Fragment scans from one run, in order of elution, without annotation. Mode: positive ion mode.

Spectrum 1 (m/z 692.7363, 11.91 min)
439.2794=196, 504.3188=171, 554.3833=233, 656.1913=177, 670.4738=201, 678.2063=243, 689.2135=999, 689.4650=265, 689.7084=286, 690.2134=325

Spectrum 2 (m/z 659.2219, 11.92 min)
644.9415=45, 645.1864=61, 645.4344=48, 655.9413=621, 656.1920=999, 656.4418=766, 656.6216=26, 656.6949=521, 656.9432=217, 657.1935=61, 657.4489=20

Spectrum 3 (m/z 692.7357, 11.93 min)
226.9548=742, 366.2450=417, 655.9379=392, 678.2094=623, 678.4484=397, 689.2079=896, 689.4623=999, 689.7109=757

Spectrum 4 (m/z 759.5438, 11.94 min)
86.1051=253, 226.9568=259, 375.2364=231, 409.2683=357, 431.2802=245, 467.3148=217, 496.3347=377, 679.4661=270, 737.5057=248, 739.7485=329, 740.1735=999, 740.5109=838, 740.8604=566, 741.1871=636, 755.8431=219

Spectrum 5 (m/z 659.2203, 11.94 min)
644.9384=29, 645.1836=27, 655.9426=512, 656.1933=999, 656.3666=28, 656.4445=719, 656.6959=367, 656.9473=230, 657.1966=49, 657.4367=43

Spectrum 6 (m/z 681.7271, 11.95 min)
175.0394=152, 226.9571=196, 243.9448=149, 468.3090=179, 475.3073=159, 577.3754=135, 666.9505=135, 667.1975=174, 667.4478=372, 677.9547=295, 678.2087=999, 678.4614=946, 678.7010=394, 678.8035=133, 678.9670=316, 679.2059=157, 679.4522=374

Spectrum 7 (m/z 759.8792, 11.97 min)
132.1058=392, 226.9562=416, 373.2369=276, 393.2563=317, 402.2652=269, 431.2832=504, 438.2953=443, 438.7967=303, 460.3064=495, 467.8210=300, 489.3255=314, 496.3319=293, 505.3295=259, 739.7625=290, 739.9955=392, 740.1783=887, 740.5112=999, 741.1800=273, 758.2579=365

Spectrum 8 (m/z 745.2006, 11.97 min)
226.9543=26, 438.2915=51, 438.7945=27, 496.3380=39, 703.4733=21, 703.7310=44, 714.7238=27, 725.5024=872, 725.8397=999, 725.9882=29, 726.1718=749, 726.4373=21, 726.5042=250, 726.8470=136, 727.1769=47, 728.0944=21, 728.4971=23, 728.7334=21, 728.9904=22, 733.8378=26, 737.5095=41, 741.5226=48, 741.8547=34, 742.1268=23, 742.4923=26, 742.7631=54, 743.0159=118, 743.2612=68, 743.5164=74

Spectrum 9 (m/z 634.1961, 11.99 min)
158.9668=999, 226.9572=885, 243.9435=445, 631.1728=714, 632.4314=588

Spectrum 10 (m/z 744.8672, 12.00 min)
157.1251=35, 380.2581=38, 409.2683=60, 409.7664=42, 438.2902=55, 438.7957=39, 467.3076=60, 467.8339=46, 496.8373=33, 525.3538=36, 703.7217=32, 703.9738=39, 714.9750=33, 725.4983=999, 725.8350=944, 725.9877=109, 726.0711=46, 726.1683=552, 726.5066=300, 726.8315=59, 728.7534=60, 728.9938=94, 738.5073=39, 740.8404=51, 741.1719=138, 741.5159=92, 741.8492=65, 742.5083=65, 742.7621=75, 743.0092=146, 743.2590=101

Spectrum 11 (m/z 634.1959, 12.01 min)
90.9824=823, 133.0891=442, 158.9684=856, 170.0325=395, 176.0668=452, 226.9519=999, 623.4027=376, 630.6578=361, 631.4401=390, 632.4308=742

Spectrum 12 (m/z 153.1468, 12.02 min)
96.0861=999, 109.0795=360, 111.0949=693, 125.1150=342, 151.1250=378

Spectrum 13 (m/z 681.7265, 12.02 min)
158.9678=270, 216.9240=350, 446.3123=350, 461.2882=361, 511.3307=298, 613.4103=267, 644.9543=277, 645.4375=496, 666.2053=409, 666.9534=291, 678.2030=645, 678.4556=999, 678.7077=336, 678.9522=336, 679.3972=322, 679.4562=961

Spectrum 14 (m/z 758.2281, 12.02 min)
157.1242=343, 216.9281=317, 226.9510=436, 402.2625=421, 409.2707=502, 433.2768=418, 438.2887=404, 447.2896=305, 460.2947=308, 460.8099=331, 467.3119=441, 489.3283=334, 496.3287=302, 547.3634=328, 621.4118=395, 679.4583=363, 726.1625=543, 740.0029=354, 740.2413=502, 740.4932=636, 754.5048=999, 754.7571=424, 754.8441=343, 755.5186=302, 755.8493=366

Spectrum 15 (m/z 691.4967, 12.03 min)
158.9674=709, 226.9551=714, 467.3097=366, 583.8876=433, 670.9465=999, 671.2120=666, 678.1938=381, 688.4420=452, 688.7262=552, 688.9601=637, 689.2064=624

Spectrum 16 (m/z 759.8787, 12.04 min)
99.0850=388, 175.1382=382, 208.1392=376, 351.2289=385, 380.2480=584, 409.7702=352, 431.2879=477, 438.2939=659, 447.2915=561, 460.3017=820, 467.3079=656, 489.3217=999, 491.3250=358, 496.8358=513, 518.3461=513, 554.3718=492, 612.9217=394, 665.4501=438, 679.4637=576, 717.9863=376, 723.4898=701, 737.5009=397, 740.0038=507, 758.2519=573

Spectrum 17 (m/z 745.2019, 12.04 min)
115.0817=66, 273.1885=68, 380.2499=104, 389.2488=68, 409.2742=73, 438.2905=125, 438.7999=103, 447.2932=112, 467.3133=116, 496.3385=125, 525.3481=138, 563.3817=100, 583.3954=114, 612.4077=67, 621.4149=69, 679.4569=92, 724.7356=67, 725.4995=876, 725.8337=999, 726.1686=360, 726.5027=334, 726.8252=76, 728.9910=77, 729.5016=78, 737.5021=103, 741.4981=80, 742.5080=95, 742.7540=136, 743.0142=138, 743.2555=224, 743.5118=189

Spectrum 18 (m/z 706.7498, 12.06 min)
226.9545=43, 461.2985=21, 635.4245=26, 641.4259=22, 670.4436=30, 670.7049=35, 670.9541=26, 671.1982=20, 680.8073=22, 692.4596=166, 692.7131=190, 692.9636=185, 693.2134=53, 702.9822=74, 703.2357=114, 703.4721=501, 703.6191=24, 703.7209=999, 703.8290=25, 703.9728=577, 704.0648=25, 704.1201=22, 704.2236=520, 704.4735=170, 704.6498=33, 704.7203=118, 704.9836=27, 705.2239=37

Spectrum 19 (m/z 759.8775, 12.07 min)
175.1372=558, 344.2201=422, 380.2440=483, 402.2600=848, 409.2701=827, 431.2831=549, 438.2917=519, 447.2984=549, 460.3046=999, 489.3204=610, 496.3307=655, 496.8338=444, 505.3353=477, 525.3563=531, 525.8587=573, 563.3766=453, 576.3893=555, 679.4655=416, 737.4991=441, 739.9975=600, 740.2402=652, 740.5001=730

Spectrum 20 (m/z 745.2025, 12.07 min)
117.0981=112, 175.1382=168, 351.2223=152, 371.2431=111, 380.2522=191, 380.7422=134, 389.2581=143, 409.2722=281, 438.2908=196, 447.2954=184, 467.3121=204, 467.8110=191, 496.3383=339, 496.8371=115, 505.3368=129, 525.3541=107, 525.8531=132, 554.3785=176, 554.8774=221, 563.3698=118, 621.4217=205, 725.4992=933, 725.8328=999, 726.1726=590, 726.5071=386, 728.9958=183, 729.2451=147, 729.4918=107, 737.5120=149, 742.7571=150, 743.0063=345, 743.2571=390, 743.5126=354

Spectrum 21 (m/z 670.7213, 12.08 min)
158.9667=310, 162.9994=168, 243.9446=183, 417.2719=164, 425.9464=181, 504.3267=162, 555.3617=225, 634.4224=211, 642.4135=202, 655.9507=278, 656.1910=328, 656.4478=181, 666.9566=304, 667.2039=999, 667.4420=366, 667.6986=630, 667.7926=196, 667.9606=455, 668.1124=304

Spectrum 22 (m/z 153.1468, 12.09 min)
96.0866=130, 98.0894=49, 109.0795=49, 111.0975=77, 125.1123=56, 136.0997=27, 137.1100=33, 153.1431=999

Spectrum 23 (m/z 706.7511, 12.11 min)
216.9231=28, 226.9536=44, 380.2462=35, 498.9955=26, 670.4470=41, 670.7069=76, 670.9561=93, 671.2095=32, 682.2087=29, 692.4651=163, 692.7137=254, 692.9681=170, 693.2163=125, 693.4734=31, 702.9803=96, 703.2389=107, 703.4700=448, 703.7206=999, 703.9721=822, 704.2247=412, 704.4753=269, 704.7288=68, 704.9703=58, 705.0682=27, 705.2341=30

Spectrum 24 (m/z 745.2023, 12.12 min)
117.0946=306, 186.1274=419, 380.2458=463, 389.2505=446, 409.2688=819, 438.2885=839, 438.7915=301, 447.2974=629, 467.3109=548, 467.8145=392, 496.3330=377, 496.8300=322, 505.3379=357, 525.3555=576, 563.3821=412, 621.4147=329, 679.4658=312, 725.4960=558, 725.8316=999, 726.1708=317, 729.2433=560, 729.4880=414, 737.5014=460, 738.5133=293, 742.7619=441, 743.0016=489, 743.2527=648, 743.5051=768

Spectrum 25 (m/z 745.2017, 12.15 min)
175.1362=310, 371.2443=308, 380.2516=312, 389.2538=466, 409.2715=690, 438.2916=726, 447.2911=358, 467.3100=741, 496.3304=531, 505.3358=384, 554.3724=359, 725.4988=546, 725.8347=360, 728.9894=336, 729.2343=424, 729.4940=624, 737.5029=380, 743.0061=589, 743.2568=999, 743.5063=878

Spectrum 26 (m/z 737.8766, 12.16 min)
117.0930=135, 157.1270=137, 175.1364=253, 186.1297=161, 226.9547=264, 313.1974=206, 351.2301=202, 371.2410=149, 380.2479=373, 389.2544=288, 409.2720=472, 409.7718=256, 429.2853=153, 438.2903=999, 438.7914=311, 439.2890=160, 447.2930=466, 467.3139=669, 467.8126=315, 496.3298=562, 496.8354=163, 505.3334=219, 525.3499=347, 525.8553=187, 554.3745=223, 554.8761=157, 563.3727=158, 583.3925=258, 583.8951=157, 612.4151=148, 670.4525=178, 679.4647=146, 717.7418=226, 717.9897=209, 718.2358=242, 718.4793=195

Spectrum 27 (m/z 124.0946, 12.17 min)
66.0398=23, 77.0432=22, 79.0601=85, 80.0551=23, 83.0652=357, 84.0484=24, 84.0674=46, 95.0534=43, 105.0499=71, 106.0695=140, 107.0724=174, 108.0782=28, 109.0806=28, 110.0880=22, 120.0842=71, 121.0925=235, 122.1004=533, 124.0909=999

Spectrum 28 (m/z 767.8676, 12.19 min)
158.9678=30, 226.9542=220, 362.9290=39, 430.9148=27, 744.8463=945, 745.1821=999, 745.5165=712, 745.8495=372, 746.1856=164, 746.5201=47, 754.0047=26, 765.2644=35, 765.5184=66, 765.7720=32

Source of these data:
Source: Mus musculus
MS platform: impact
Sample: time: day 0 post-infection; extract: 50% methanol; health: Chagas disease (infected); infection phase: pre; method: LC-MS C18 positive ESI, maXis Impact; treatment: Trypanosoma cruzi infection (CL+Luc); material: feces; latitude and longitude as deposited: 32.84 N, 117.26 W
Tags: Chagas, fecal, Trypanosoma cruzi
Accession: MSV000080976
